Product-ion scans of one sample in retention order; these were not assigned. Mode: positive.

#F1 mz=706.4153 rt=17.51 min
[704.3974, 38%];[686.3822, 13%];[544.2394, 14%];[543.2361, 36%];[527.3154, 50%];[504.2455, 13%];[491.2695, 39%];[490.2653, 100%];[479.2150, 13%];[472.2545, 65%];[462.2651, 22%];[455.2303, 13%];[447.2421, 13%];[446.2601, 19%];[444.2594, 15%];[415.2570, 15%];[414.2354, 26%];[413.2130, 17%];[387.1253, 14%];[377.1828, 13%];[359.1703, 13%];[334.1805, 15%];[333.1725, 19%];[328.2267, 14%];[276.1361, 15%];[267.1330, 14%];[263.1439, 18%];[246.1461, 31%];[231.1108, 12%];[229.1558, 39%];[229.1188, 28%];[216.1402, 21%];[215.1373, 55%];[177.0888, 15%];[132.1010, 18%];[120.0801, 16%]

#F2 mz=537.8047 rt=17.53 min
[528.7758, 6%];[423.7306, 4%];[414.7190, 4%];[406.1874, 3%];[369.1765, 4%];[330.1654, 8%];[302.1704, 5%];[299.1721, 4%];[295.1672, 7%];[293.1116, 4%];[284.1655, 4%];[279.1683, 6%];[263.1399, 8%];[260.1946, 6%];[259.0914, 5%];[245.1291, 4%];[243.1297, 6%];[230.1214, 4%];[229.1535, 9%];[229.1180, 50%];[226.1237, 3%];[225.1211, 4%];[215.1404, 8%];[202.1269, 12%];[201.1240, 100%];[183.1125, 5%];[166.0874, 4%];[159.0775, 5%];[147.1114, 4%];[141.1004, 5%];[136.0770, 6%];[132.1022, 7%];[131.0850, 4%];[130.0862, 4%];[129.1014, 3%];[120.0813, 11%]

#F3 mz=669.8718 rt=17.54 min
[668.3680, 14%];[666.3344, 11%];[557.3269, 17%];[553.3126, 11%];[551.1768, 14%];[540.2642, 12%];[539.2493, 34%];[505.1604, 24%];[498.3323, 11%];[490.8293, 11%];[468.2657, 11%];[456.3199, 13%];[446.1954, 10%];[443.2307, 17%];[415.2320, 24%];[397.1734, 13%];[376.1194, 17%];[356.2178, 10%];[355.2710, 27%];[346.1759, 10%];[345.1497, 11%];[325.1830, 11%];[320.1583, 10%];[313.1529, 58%];[311.1760, 10%];[295.1317, 13%];[263.1416, 21%];[247.1110, 15%];[242.1833, 14%];[229.1546, 24%];[227.0950, 11%];[215.1398, 31%];[203.0616, 13%];[166.0861, 71%];[132.1027, 14%];[120.0806, 100%]

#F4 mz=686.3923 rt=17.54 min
[558.2598, 14%];[522.2935, 13%];[458.2231, 23%];[441.2151, 12%];[440.2137, 46%];[428.2501, 11%];[373.2279, 12%];[367.2219, 12%];[357.1719, 11%];[346.1449, 12%];[345.1401, 86%];[330.1689, 14%];[328.1311, 23%];[327.1287, 92%];[318.1807, 24%];[318.1089, 17%];[274.1002, 10%];[261.1605, 19%];[261.0915, 22%];[247.1116, 11%];[245.1237, 11%];[244.0946, 28%];[243.1410, 11%];[235.0934, 11%];[233.1650, 17%];[230.1576, 12%];[229.1547, 100%];[229.1172, 11%];[227.0650, 17%];[217.0808, 17%];[216.0974, 12%];[199.1804, 11%];[189.0676, 22%];[161.0743, 11%];[136.0744, 16%];[129.1029, 14%]

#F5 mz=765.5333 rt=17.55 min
[706.4622, 9%];[705.4568, 29%];[704.4590, 62%];[609.4224, 6%];[608.4180, 20%];[607.4161, 65%];[592.4042, 12%];[591.4142, 5%];[590.4147, 5%];[589.4029, 11%];[574.3943, 9%];[548.3691, 9%];[547.3694, 33%];[546.3622, 100%];[530.3664, 8%];[463.3091, 4%];[462.3028, 4%];[444.2988, 9%];[434.3102, 12%];[432.2945, 7%];[416.2964, 11%];[398.2896, 4%];[343.2002, 8%];[271.1560, 6%];[267.1308, 4%];[228.1987, 4%];[215.1365, 6%];[214.1561, 4%];[192.1259, 4%];[173.0887, 4%];[132.1011, 4%];[120.0790, 4%];[116.1067, 10%];[115.0756, 5%];[113.0601, 5%];[112.1131, 5%]

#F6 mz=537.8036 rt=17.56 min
[519.7769, 5%];[369.1809, 5%];[359.1757, 5%];[332.1681, 6%];[331.2310, 9%];[330.1624, 6%];[297.1263, 5%];[295.1668, 13%];[293.1138, 14%];[284.1587, 6%];[279.1686, 9%];[279.1334, 12%];[277.1197, 8%];[274.1009, 5%];[263.1393, 6%];[259.0898, 12%];[247.1203, 5%];[245.1299, 11%];[243.1326, 7%];[241.0824, 6%];[230.0782, 5%];[229.1556, 16%];[229.1193, 44%];[215.1387, 12%];[202.1242, 11%];[201.1240, 100%];[189.1234, 7%];[182.0812, 6%];[166.0876, 6%];[147.1129, 7%];[136.0745, 5%];[132.1011, 7%];[130.0500, 5%];[129.1002, 7%];[120.0799, 8%];[102.0571, 6%]

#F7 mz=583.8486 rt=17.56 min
[526.2933, 27%];[508.2529, 13%];[498.2997, 13%];[489.7757, 12%];[453.2456, 38%];[439.2434, 13%];[415.2731, 13%];[414.2174, 15%];[413.2103, 33%];[398.2416, 30%];[385.2211, 16%];[371.2398, 18%];[357.1736, 14%];[343.2318, 14%];[317.1844, 26%];[314.1486, 13%];[313.1875, 12%];[299.1719, 25%];[279.1709, 17%];[257.1269, 13%];[244.0940, 16%];[242.1504, 12%];[240.1324, 19%];[229.1546, 21%];[228.1357, 15%];[215.1406, 22%];[214.1165, 22%];[203.1420, 25%];[200.1012, 59%];[190.1256, 12%];[189.1234, 100%];[185.1230, 15%];[157.1346, 16%];[136.0761, 13%];[132.1016, 33%];[118.0873, 23%]

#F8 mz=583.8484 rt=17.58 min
[527.2995, 26%];[526.2949, 51%];[524.2816, 14%];[509.2749, 16%];[498.2995, 29%];[453.2429, 28%];[438.2333, 15%];[436.2129, 12%];[430.2693, 15%];[413.2179, 34%];[398.2396, 13%];[369.1975, 13%];[356.1941, 12%];[342.2132, 20%];[325.1921, 19%];[325.1568, 12%];[317.1829, 19%];[314.1456, 13%];[313.1877, 19%];[300.1623, 19%];[299.1687, 18%];[242.1495, 25%];[229.1552, 27%];[228.1337, 12%];[215.1397, 30%];[214.1195, 14%];[212.1045, 22%];[200.1006, 60%];[189.1234, 100%];[183.0745, 12%];[166.0867, 23%];[155.0809, 12%];[143.1188, 16%];[132.1012, 15%];[118.0865, 40%];[101.0708, 18%]

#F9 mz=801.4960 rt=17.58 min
[671.3862, 31%];[670.3740, 48%];[653.3724, 17%];[652.3640, 17%];[587.3380, 49%];[583.3364, 14%];[572.3084, 22%];[571.3095, 69%];[569.3046, 14%];[569.2781, 12%];[557.2917, 12%];[553.2925, 32%];[548.2449, 12%];[501.3068, 31%];[500.3063, 100%];[458.2332, 13%];[457.2468, 12%];[456.2399, 29%];[440.2004, 13%];[369.2099, 14%];[358.1855, 15%];[357.1782, 26%];[351.1819, 15%];[339.1694, 12%];[287.1708, 15%];[286.1421, 16%];[270.1458, 15%];[252.1333, 14%];[229.1586, 23%];[229.1177, 15%];[226.1204, 30%];[215.1366, 22%];[201.1257, 13%];[199.1793, 13%];[199.1077, 13%];[198.1238, 12%]

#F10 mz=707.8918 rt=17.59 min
[704.3870, 12%];[702.8334, 12%];[640.8170, 13%];[635.3247, 12%];[592.7867, 14%];[563.3322, 15%];[562.3224, 17%];[549.7797, 13%];[543.2356, 12%];[527.3115, 15%];[526.2971, 13%];[491.2736, 14%];[490.2708, 23%];[483.2961, 12%];[443.2334, 13%];[442.2376, 14%];[431.1609, 24%];[430.1523, 21%];[416.2561, 30%];[415.2531, 100%];[397.2408, 12%];[387.1215, 13%];[363.1478, 13%];[346.1927, 15%];[332.1536, 12%];[318.1968, 13%];[317.1862, 11%];[280.1625, 25%];[263.1348, 19%];[258.1107, 19%];[243.1349, 14%];[231.1682, 29%];[229.1537, 26%];[215.1382, 11%];[177.0887, 20%];[169.9538, 11%]

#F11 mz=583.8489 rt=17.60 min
[527.2977, 12%];[526.2975, 52%];[525.2831, 18%];[524.2827, 19%];[498.3044, 18%];[453.2473, 17%];[438.2344, 15%];[430.2699, 11%];[425.7375, 10%];[413.2132, 40%];[411.7475, 15%];[398.2375, 17%];[396.1855, 12%];[385.2220, 12%];[370.2447, 11%];[342.1770, 11%];[327.1992, 17%];[325.1869, 18%];[325.1520, 17%];[317.1806, 36%];[313.1839, 15%];[299.1710, 16%];[297.1204, 14%];[285.1566, 10%];[257.1272, 10%];[242.1518, 13%];[240.1341, 11%];[229.1583, 16%];[215.1378, 14%];[214.1216, 17%];[200.1024, 76%];[189.1231, 100%];[183.0746, 15%];[172.1085, 11%];[118.0865, 18%];[101.0725, 10%]

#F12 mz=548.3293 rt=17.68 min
[546.3034, 35%];[455.2586, 79%];[454.2510, 27%];[453.2470, 61%];[438.2397, 27%];[437.2465, 32%];[390.2264, 41%];[342.2155, 30%];[342.1802, 44%];[333.6795, 30%];[327.2027, 19%];[325.1874, 50%];[325.1503, 59%];[317.1834, 31%];[313.1829, 20%];[300.1618, 21%];[299.1699, 21%];[297.1544, 23%];[280.1636, 19%];[263.1398, 36%];[243.1331, 41%];[243.1110, 20%];[242.1487, 55%];[229.1548, 29%];[229.1183, 25%];[228.1329, 23%];[215.1225, 28%];[212.1023, 44%];[201.1196, 28%];[200.1038, 25%];[190.1269, 23%];[189.1235, 100%];[166.0869, 22%];[120.0790, 35%];[118.0860, 45%];[101.0708, 48%]

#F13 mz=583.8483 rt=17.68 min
[527.3021, 24%];[526.2980, 35%];[524.2795, 20%];[516.7804, 14%];[499.3090, 14%];[498.3051, 20%];[456.2509, 21%];[453.2462, 55%];[438.2360, 15%];[430.2669, 17%];[425.7406, 20%];[413.2136, 22%];[398.2372, 27%];[385.2208, 16%];[371.2256, 17%];[327.2019, 21%];[325.1855, 16%];[325.1474, 19%];[317.1833, 25%];[313.1818, 20%];[313.1387, 16%];[299.1765, 16%];[258.1440, 27%];[242.1517, 25%];[229.1530, 21%];[215.1377, 100%];[212.1007, 16%];[201.1182, 16%];[200.1037, 49%];[190.1291, 16%];[189.1229, 73%];[172.1072, 16%];[166.0856, 28%];[143.1213, 21%];[132.1027, 18%];[118.0852, 30%]

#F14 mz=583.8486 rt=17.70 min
[527.3008, 12%];[526.2949, 24%];[509.2737, 16%];[454.2368, 17%];[453.2436, 19%];[439.2384, 20%];[413.2095, 28%];[398.2422, 17%];[371.2274, 14%];[358.1402, 12%];[357.2173, 13%];[357.1716, 23%];[343.2332, 15%];[343.2017, 13%];[325.1904, 16%];[317.1795, 15%];[314.1880, 13%];[300.1544, 13%];[299.1614, 15%];[260.1662, 17%];[258.1461, 12%];[243.1318, 20%];[237.1218, 13%];[230.1188, 12%];[229.1544, 29%];[229.1195, 22%];[215.1389, 100%];[213.1621, 12%];[212.1022, 14%];[200.1001, 29%];[189.1215, 43%];[173.1280, 16%];[172.1057, 13%];[120.0838, 21%];[116.0699, 19%];[101.0701, 17%]

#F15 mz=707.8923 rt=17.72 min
[706.3169, 11%];[592.7943, 13%];[584.2971, 10%];[583.7878, 10%];[578.2777, 9%];[562.3281, 29%];[528.3144, 9%];[528.2952, 10%];[486.2562, 9%];[467.2205, 8%];[465.2406, 11%];[463.2188, 10%];[463.1795, 17%];[431.1375, 9%];[430.1545, 25%];[416.2551, 18%];[415.2533, 100%];[388.2018, 12%];[359.1222, 19%];[334.1384, 13%];[318.2033, 14%];[314.1482, 9%];[303.1412, 10%];[302.1735, 12%];[298.1770, 16%];[280.1648, 22%];[263.1384, 19%];[243.1309, 23%];[231.1709, 37%];[229.1539, 17%];[216.1366, 8%];[215.1362, 19%];[182.0808, 9%];[167.0833, 17%];[166.0848, 20%];[118.0881, 11%]

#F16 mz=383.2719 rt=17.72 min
[338.0894, 11%];[326.1709, 9%];[317.0674, 17%];[305.7111, 9%];[305.2141, 13%];[304.7135, 39%];[304.2112, 100%];[300.2183, 10%];[285.0891, 11%];[283.7084, 9%];[280.0967, 8%];[275.1247, 9%];[271.0573, 11%];[249.1123, 15%];[243.1395, 12%];[233.1627, 10%];[233.0990, 9%];[227.1056, 15%];[225.1217, 9%];[200.1662, 16%];[197.1276, 9%];[190.0825, 8%];[187.1147, 11%];[184.1540, 9%];[174.1135, 14%];[167.0916, 11%];[166.0853, 10%];[159.1195, 14%];[158.1169, 24%];[132.1019, 10%];[128.1094, 9%];[120.0818, 11%];[116.1063, 23%];[115.0750, 29%];[113.0595, 27%];[85.8919, 9%]

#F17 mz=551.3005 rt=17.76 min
[386.2032, 7%];[309.1630, 8%];[308.1553, 8%];[307.1418, 8%];[306.1455, 41%];[297.1585, 15%];[289.1169, 8%];[263.1396, 20%];[254.1170, 8%];[243.1327, 14%];[230.1174, 15%];[229.1533, 12%];[229.1196, 37%];[226.1242, 9%];[214.0891, 8%];[212.1028, 11%];[205.0924, 8%];[202.1263, 10%];[201.1227, 100%];[199.1840, 7%];[199.1050, 9%];[197.1303, 14%];[173.1267, 14%];[166.0859, 9%];[159.0928, 10%];[158.0899, 9%];[155.0852, 8%];[132.1026, 16%];[130.0844, 8%];[129.1043, 17%];[120.0803, 60%];[116.0907, 8%];[115.0862, 28%];[113.0714, 8%];[110.0704, 9%];[102.0543, 9%]

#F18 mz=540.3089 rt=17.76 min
[505.1501, 21%];[479.2656, 10%];[326.1752, 20%];[316.1887, 100%];[299.1010, 41%];[297.1305, 11%];[296.0698, 29%];[279.1721, 13%];[279.1357, 26%];[277.1182, 25%];[270.1449, 10%];[263.1384, 18%];[263.1023, 12%];[243.1328, 69%];[242.1485, 15%];[230.1579, 17%];[229.1537, 30%];[225.1202, 16%];[218.1369, 10%];[215.1389, 29%];[214.1531, 12%];[213.1635, 12%];[202.1224, 14%];[201.1220, 77%];[197.1289, 14%];[189.1221, 11%];[187.1422, 10%];[174.1321, 16%];[173.1279, 95%];[166.0852, 29%];[159.0919, 10%];[149.0593, 10%];[136.0741, 10%];[132.1019, 13%];[130.0500, 11%];[120.0811, 35%]

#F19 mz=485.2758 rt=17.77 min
[338.0971, 9%];[280.1693, 2%];[245.1346, 2%];[244.1369, 6%];[243.1337, 83%];[242.1554, 3%];[242.1108, 3%];[240.1355, 2%];[229.1238, 4%];[227.1773, 4%];[226.1231, 3%];[225.1237, 7%];[215.1377, 7%];[214.1196, 5%];[213.1596, 3%];[212.1046, 6%];[211.1385, 2%];[201.1224, 15%];[199.1793, 4%];[198.1323, 9%];[197.1283, 100%];[189.1203, 3%];[188.0713, 2%];[184.1084, 2%];[183.1485, 3%];[166.0848, 2%];[152.1077, 2%];[147.0752, 2%];[141.0646, 7%];[133.1060, 6%];[132.1016, 58%];[129.1033, 3%];[129.0662, 3%];[120.0822, 9%];[118.0840, 3%];[113.0685, 2%]

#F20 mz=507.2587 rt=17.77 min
[386.2291, 4%];[325.2330, 4%];[286.1356, 4%];[276.1841, 5%];[267.1306, 5%];[266.1179, 21%];[265.1156, 100%];[263.1397, 8%];[260.1941, 5%];[243.1343, 5%];[240.1364, 4%];[235.1072, 5%];[231.0600, 4%];[229.1550, 11%];[227.1004, 6%];[226.1527, 5%];[226.1139, 6%];[215.1394, 11%];[213.1214, 4%];[203.0660, 4%];[201.1232, 15%];[200.1458, 4%];[199.1757, 4%];[199.1059, 5%];[197.1288, 9%];[188.0749, 4%];[185.1634, 7%];[166.0875, 6%];[159.0908, 10%];[152.0326, 11%];[136.0741, 6%];[132.1009, 9%];[129.1019, 13%];[127.0856, 8%];[120.0802, 18%];[110.0702, 4%]

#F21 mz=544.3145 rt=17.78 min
[317.1909, 19%];[316.1864, 100%];[314.2186, 10%];[301.0430, 13%];[300.1586, 23%];[299.1024, 11%];[298.1732, 16%];[298.1383, 12%];[280.1638, 15%];[279.1724, 11%];[265.1516, 17%];[263.0994, 10%];[245.1809, 18%];[243.1342, 19%];[235.1057, 16%];[229.1536, 52%];[227.1845, 11%];[219.1317, 44%];[215.1423, 17%];[209.0889, 11%];[205.0989, 12%];[201.1221, 54%];[199.1811, 12%];[197.1274, 23%];[187.1461, 12%];[187.1049, 19%];[185.1282, 18%];[185.0916, 56%];[183.1101, 15%];[171.1125, 31%];[159.0934, 27%];[157.0979, 13%];[143.1178, 12%];[136.0748, 20%];[129.0991, 10%];[120.0804, 31%]

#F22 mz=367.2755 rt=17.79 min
[365.1353, 8%];[347.1809, 7%];[346.1890, 7%];[333.1505, 7%];[299.0883, 8%];[288.2167, 16%];[253.1354, 7%];[251.1749, 8%];[233.2233, 7%];[229.1566, 8%];[214.0890, 8%];[212.0984, 8%];[195.0732, 8%];[183.0844, 8%];[170.1491, 12%];[159.1169, 11%];[158.1175, 100%];[157.8980, 7%];[152.1063, 8%];[143.1170, 7%];[132.1037, 19%];[132.0426, 7%];[129.1227, 7%];[127.0757, 13%];[120.0795, 14%];[117.0723, 7%];[116.1079, 32%];[116.0704, 14%];[115.0750, 18%];[113.0589, 12%];[102.0603, 8%];[101.0705, 13%];[99.0788, 7%];[98.0973, 12%];[98.0612, 7%];[84.9694, 7%]

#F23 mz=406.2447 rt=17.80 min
[398.2409, 11%];[372.1581, 10%];[353.2216, 11%];[353.1450, 15%];[351.2018, 18%];[336.1236, 15%];[323.2075, 28%];[321.1540, 10%];[312.1569, 12%];[294.1789, 19%];[287.1958, 27%];[284.1612, 31%];[266.1869, 16%];[265.0996, 14%];[253.1374, 11%];[252.1338, 39%];[245.1858, 17%];[241.0890, 10%];[231.1114, 13%];[224.1103, 11%];[223.1422, 13%];[217.0799, 16%];[215.0967, 10%];[197.1266, 39%];[195.1501, 11%];[174.0629, 11%];[170.1352, 11%];[169.1352, 23%];[166.0858, 15%];[155.0822, 56%];[136.0752, 15%];[132.1019, 100%];[128.1071, 22%];[127.0863, 61%];[120.0797, 28%];[118.0862, 10%]

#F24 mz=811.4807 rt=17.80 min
[809.3484, 63%];[689.8068, 54%];[686.3284, 70%];[669.3099, 54%];[625.3398, 51%];[579.3123, 51%];[570.3490, 51%];[569.1600, 54%];[564.2758, 58%];[547.2349, 54%];[532.2838, 51%];[517.2866, 51%];[514.4915, 58%];[456.2825, 98%];[455.2824, 81%];[441.2177, 56%];[433.2568, 56%];[428.2376, 72%];[408.1146, 51%];[388.2016, 58%];[342.2119, 58%];[292.1013, 100%];[286.1716, 51%];[284.1639, 51%];[280.1332, 51%];[277.1187, 54%];[274.0910, 91%];[228.1402, 58%];[227.1726, 51%];[221.1097, 51%];[215.1395, 84%];[202.1334, 60%];[159.0894, 60%];[155.0802, 51%];[120.0800, 63%];[116.0714, 79%]

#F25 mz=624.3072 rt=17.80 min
[441.1974, 21%];[431.2198, 20%];[358.1612, 15%];[346.1241, 33%];[330.1690, 36%];[328.1117, 49%];[312.1556, 60%];[310.1026, 20%];[300.1482, 15%];[295.1299, 16%];[282.1400, 13%];[279.1666, 23%];[277.1165, 34%];[259.0907, 29%];[244.1336, 14%];[243.1360, 15%];[233.1495, 15%];[232.0990, 18%];[231.0988, 46%];[229.1183, 48%];[227.0617, 16%];[215.1378, 21%];[214.0865, 13%];[213.0866, 15%];[204.1026, 13%];[203.1024, 60%];[202.1321, 19%];[201.1227, 100%];[199.0726, 13%];[173.1286, 37%];[166.0864, 30%];[159.0932, 16%];[136.0767, 17%];[132.1041, 19%];[120.0806, 19%];[102.0530, 13%]

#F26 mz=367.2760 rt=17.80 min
[357.1926, 9%];[320.1688, 10%];[316.0504, 10%];[299.0865, 11%];[288.2201, 10%];[281.0824, 15%];[266.1535, 10%];[262.1855, 10%];[253.1164, 15%];[231.0727, 10%];[226.1160, 9%];[217.2012, 11%];[215.1416, 10%];[212.1329, 9%];[209.0603, 10%];[188.1413, 9%];[175.0843, 10%];[170.1546, 12%];[170.1326, 11%];[170.0859, 12%];[170.0444, 10%];[159.0936, 15%];[158.1186, 100%];[156.0995, 14%];[145.0907, 10%];[140.1477, 10%];[132.1003, 25%];[129.0985, 20%];[127.0735, 10%];[120.0816, 33%];[116.1065, 16%];[116.0727, 18%];[115.0733, 17%];[113.0593, 11%];[98.0965, 23%];[98.0238, 9%]

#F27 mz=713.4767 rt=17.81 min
[582.3602, 50%];[484.2975, 35%];[483.2925, 100%];[469.2809, 36%];[467.2671, 21%];[455.2948, 30%];[430.2657, 18%];[413.2550, 23%];[412.2543, 39%];[385.2234, 19%];[384.2236, 17%];[370.2043, 25%];[355.2296, 19%];[353.1908, 23%];[346.0872, 26%];[341.2135, 41%];[325.1855, 24%];[314.1935, 21%];[313.1878, 51%];[301.2244, 20%];[299.1699, 45%];[270.1833, 23%];[245.1888, 23%];[243.1351, 28%];[242.1512, 24%];[231.1696, 22%];[229.1525, 24%];[228.1350, 30%];[226.1147, 18%];[215.1415, 46%];[200.1039, 28%];[173.1294, 18%];[171.1117, 33%];[159.0886, 19%];[136.0753, 24%];[120.0809, 29%]

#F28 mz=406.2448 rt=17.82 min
[371.2158, 10%];[363.2050, 14%];[351.1993, 18%];[336.1225, 11%];[330.1639, 11%];[324.2077, 19%];[323.2072, 37%];[321.1553, 10%];[296.1585, 12%];[294.1816, 23%];[287.1958, 36%];[284.1610, 15%];[266.1860, 13%];[252.1337, 33%];[247.1031, 19%];[245.1857, 37%];[243.1305, 12%];[230.1398, 10%];[223.1446, 15%];[217.0816, 21%];[215.1055, 10%];[212.1381, 12%];[197.1286, 21%];[195.0777, 11%];[183.1463, 10%];[171.1130, 10%];[169.1340, 18%];[155.0817, 100%];[143.1204, 10%];[136.0761, 27%];[133.1056, 17%];[132.1019, 87%];[128.1081, 23%];[127.0869, 54%];[120.0786, 30%];[102.0544, 17%]

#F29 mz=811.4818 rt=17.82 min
[682.3631, 23%];[681.3653, 32%];[680.3592, 100%];[662.3450, 23%];[657.3865, 32%];[653.3654, 30%];[568.2719, 30%];[567.2768, 93%];[549.2655, 42%];[504.2425, 25%];[439.2336, 24%];[438.2342, 53%];[427.2979, 30%];[420.2403, 23%];[413.2312, 24%];[410.2419, 25%];[385.2108, 27%];[370.1968, 22%];[352.2043, 24%];[351.2018, 89%];[342.2019, 84%];[340.1465, 22%];[323.2097, 56%];[310.1386, 22%];[284.1933, 25%];[268.1696, 25%];[253.1393, 26%];[252.1354, 93%];[245.1816, 25%];[243.1326, 22%];[229.1553, 38%];[217.1192, 23%];[217.0825, 47%];[215.1434, 29%];[204.0845, 24%];[155.0829, 24%]

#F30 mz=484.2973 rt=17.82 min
[453.2455, 6%];[436.2106, 6%];[374.2299, 7%];[356.2204, 9%];[327.2034, 8%];[326.1883, 8%];[325.1858, 22%];[299.2122, 7%];[270.1494, 7%];[263.1371, 8%];[261.1464, 8%];[260.1613, 9%];[253.1200, 10%];[245.1827, 16%];[244.1361, 11%];[243.1340, 100%];[242.1521, 12%];[229.1613, 7%];[229.1172, 15%];[227.1775, 12%];[215.1374, 10%];[214.1190, 41%];[212.1045, 14%];[201.1223, 20%];[199.1820, 20%];[198.1275, 8%];[197.1286, 19%];[189.1250, 22%];[186.1234, 7%];[166.0882, 6%];[147.0804, 6%];[143.1171, 6%];[136.0761, 7%];[132.1014, 17%];[129.1014, 6%];[120.0830, 11%]

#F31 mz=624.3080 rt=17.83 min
[431.2091, 20%];[395.1915, 21%];[346.1244, 25%];[343.1667, 17%];[330.1649, 48%];[329.1180, 20%];[328.1151, 36%];[312.1570, 40%];[310.1073, 23%];[300.1546, 21%];[279.1680, 17%];[277.1203, 28%];[260.0950, 17%];[259.0907, 24%];[249.1208, 18%];[244.1265, 17%];[240.1294, 24%];[240.0982, 34%];[233.1502, 31%];[231.0979, 45%];[230.1181, 25%];[229.1178, 31%];[215.1380, 21%];[213.0901, 20%];[203.1027, 52%];[202.1267, 20%];[201.1238, 100%];[198.0874, 26%];[188.1076, 18%];[187.1467, 28%];[173.1275, 37%];[166.0862, 32%];[155.1169, 17%];[132.1013, 31%];[120.0799, 31%];[104.0535, 19%]

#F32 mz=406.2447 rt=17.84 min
[395.1947, 7%];[385.2122, 8%];[353.1491, 9%];[351.2048, 9%];[336.1167, 11%];[330.1635, 9%];[323.2025, 14%];[294.1828, 12%];[287.1960, 17%];[284.1576, 10%];[266.1862, 14%];[254.1512, 8%];[252.1351, 38%];[245.1859, 26%];[243.1325, 12%];[231.1129, 8%];[217.0815, 15%];[215.1377, 8%];[212.1390, 14%];[199.1815, 7%];[197.1289, 25%];[195.1492, 9%];[189.0869, 8%];[173.0922, 9%];[169.1336, 14%];[166.0860, 12%];[156.0832, 7%];[155.0814, 62%];[136.0741, 11%];[132.1026, 100%];[129.1057, 8%];[128.1057, 12%];[128.0911, 12%];[127.0858, 56%];[120.0806, 13%];[102.0543, 18%]

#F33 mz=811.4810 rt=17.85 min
[796.4566, 19%];[681.3705, 38%];[680.3608, 72%];[653.3844, 19%];[568.2880, 22%];[567.2745, 59%];[549.2645, 23%];[539.2819, 21%];[532.2490, 22%];[511.2567, 20%];[510.2639, 20%];[464.2898, 21%];[439.2426, 45%];[438.2345, 100%];[433.1676, 23%];[420.2221, 35%];[410.2432, 19%];[407.1432, 22%];[351.2007, 55%];[344.1867, 20%];[342.2077, 26%];[336.1199, 20%];[330.1573, 22%];[323.2072, 53%];[294.1793, 19%];[284.1952, 22%];[274.0933, 19%];[266.1914, 21%];[253.1386, 19%];[252.1316, 37%];[231.0757, 19%];[229.1161, 35%];[155.0800, 34%];[128.0891, 22%];[127.0861, 26%];[120.0806, 38%]

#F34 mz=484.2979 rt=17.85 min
[481.2982, 16%];[453.2495, 13%];[415.1951, 14%];[356.2156, 20%];[325.1804, 34%];[299.1708, 13%];[297.1917, 14%];[296.1653, 13%];[281.1057, 13%];[280.1315, 13%];[263.1394, 16%];[261.1401, 23%];[253.1144, 14%];[245.1875, 38%];[244.1350, 13%];[243.1357, 100%];[242.1493, 26%];[229.1168, 24%];[227.1787, 29%];[215.1397, 21%];[215.1188, 25%];[214.1181, 62%];[212.1043, 37%];[201.1232, 18%];[199.1789, 39%];[197.1270, 16%];[189.1237, 17%];[186.1256, 25%];[166.0861, 20%];[160.0949, 13%];[159.0915, 16%];[136.0762, 18%];[132.1009, 26%];[120.0805, 17%];[118.0879, 28%];[102.0528, 15%]

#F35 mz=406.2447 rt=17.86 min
[395.1927, 25%];[381.2088, 14%];[363.2020, 11%];[353.1446, 16%];[351.2002, 18%];[323.2029, 39%];[316.1562, 12%];[298.1333, 12%];[295.1849, 10%];[294.1804, 16%];[287.1935, 20%];[284.1608, 14%];[270.1428, 14%];[269.1628, 11%];[252.1347, 53%];[245.1868, 36%];[243.1277, 16%];[217.0816, 14%];[215.1404, 12%];[212.1409, 20%];[211.1032, 12%];[209.1329, 16%];[199.1823, 19%];[199.0707, 14%];[197.1267, 23%];[195.1457, 12%];[169.1346, 35%];[166.0874, 16%];[156.0863, 18%];[155.0825, 90%];[133.1053, 26%];[132.1020, 100%];[128.1081, 30%];[127.0856, 48%];[120.0788, 41%];[102.0560, 12%]

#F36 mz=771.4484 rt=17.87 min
[768.4128, 10%];[653.3596, 10%];[644.2623, 7%];[643.2699, 22%];[573.2126, 17%];[572.2182, 11%];[569.3060, 9%];[555.2816, 9%];[554.2841, 39%];[543.3013, 8%];[542.3184, 21%];[502.2653, 17%];[501.2726, 18%];[501.1830, 21%];[500.2707, 100%];[488.3135, 9%];[482.2715, 13%];[430.2503, 10%];[429.2313, 29%];[427.2344, 9%];[401.2365, 9%];[387.1897, 8%];[376.1574, 6%];[375.2225, 19%];[357.1776, 9%];[344.1185, 6%];[342.1666, 7%];[326.1682, 12%];[316.1504, 31%];[279.1389, 8%];[247.1277, 14%];[229.1516, 8%];[229.1153, 11%];[227.1080, 11%];[173.1278, 8%];[158.0454, 6%]

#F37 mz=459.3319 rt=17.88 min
[369.2374, 9%];[328.2204, 20%];[325.1847, 9%];[243.1344, 27%];[234.1581, 10%];[233.1486, 40%];[233.1111, 8%];[229.1567, 8%];[229.1141, 17%];[228.1776, 10%];[228.1245, 10%];[227.1763, 30%];[216.1456, 10%];[215.1396, 46%];[212.0999, 16%];[201.1214, 65%];[199.1791, 100%];[198.1327, 11%];[197.1279, 29%];[187.1449, 42%];[187.1073, 26%];[183.1510, 10%];[182.0899, 8%];[176.0727, 10%];[173.1314, 11%];[170.1370, 11%];[169.1343, 9%];[167.0898, 9%];[166.0876, 16%];[155.0825, 9%];[152.1081, 11%];[132.1015, 46%];[129.0980, 8%];[127.0842, 9%];[120.0816, 51%];[101.0686, 10%]

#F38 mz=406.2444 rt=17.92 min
[395.2293, 15%];[385.2071, 14%];[351.2058, 15%];[336.1191, 27%];[323.2077, 24%];[321.1546, 16%];[312.1532, 14%];[294.1786, 32%];[287.1938, 37%];[281.1547, 22%];[266.1841, 28%];[265.1015, 26%];[252.1345, 20%];[245.1853, 23%];[241.0824, 14%];[238.1158, 14%];[230.1375, 15%];[223.1484, 21%];[223.1038, 14%];[217.0809, 14%];[212.1300, 15%];[197.1264, 17%];[195.1495, 15%];[182.0809, 30%];[169.1327, 42%];[166.0869, 40%];[155.0830, 45%];[136.0770, 19%];[132.1020, 100%];[130.0489, 16%];[128.1057, 34%];[127.0886, 51%];[120.0809, 25%];[116.0700, 15%];[110.0708, 15%];[102.0544, 16%]

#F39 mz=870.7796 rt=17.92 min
[839.4005, 8%];[666.2930, 17%];[615.2960, 10%];[614.2924, 18%];[588.2858, 10%];[585.2902, 9%];[558.2754, 8%];[538.2252, 10%];[513.2208, 8%];[511.2437, 18%];[501.1812, 9%];[492.2397, 9%];[445.2720, 8%];[421.2111, 9%];[420.7338, 8%];[408.1957, 25%];[407.1916, 100%];[404.1923, 8%];[399.2115, 8%];[390.1629, 14%];[389.1738, 15%];[374.2123, 10%];[364.6971, 8%];[355.1613, 20%];[348.2022, 8%];[346.2166, 13%];[279.1298, 12%];[263.1023, 12%];[256.0826, 8%];[226.1204, 29%];[182.0824, 32%];[173.0860, 8%];[166.0874, 8%];[136.0755, 23%];[116.0892, 8%];[101.0706, 9%]

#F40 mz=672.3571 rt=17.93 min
[509.1957, 8%];[457.2688, 10%];[417.2414, 11%];[416.2361, 29%];[415.2338, 100%];[408.1588, 15%];[396.1626, 7%];[378.1661, 13%];[355.1589, 12%];[337.1505, 18%];[326.1753, 12%];[319.1905, 8%];[318.1779, 30%];[296.1339, 7%];[279.1172, 30%];[277.1225, 16%];[267.1357, 16%];[263.0989, 10%];[258.1098, 27%];[251.1227, 38%];[241.0844, 9%];[240.0977, 13%];[233.1506, 7%];[231.0955, 11%];[230.1121, 14%];[229.1566, 8%];[217.0835, 9%];[213.0877, 20%];[212.1465, 11%];[211.1441, 73%];[205.0946, 24%];[183.1489, 47%];[166.0860, 27%];[136.0783, 10%];[132.1030, 8%];[120.0825, 11%]

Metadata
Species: Homo sapiens
Mass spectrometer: maXis
Material: sputum
Clinical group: cystic fibrosis
Method: maXis instrument, HPLC
Dataset: CF sputum HPLC CF v non-CF maxis
Keywords: Cystic Fibrosis
MassIVE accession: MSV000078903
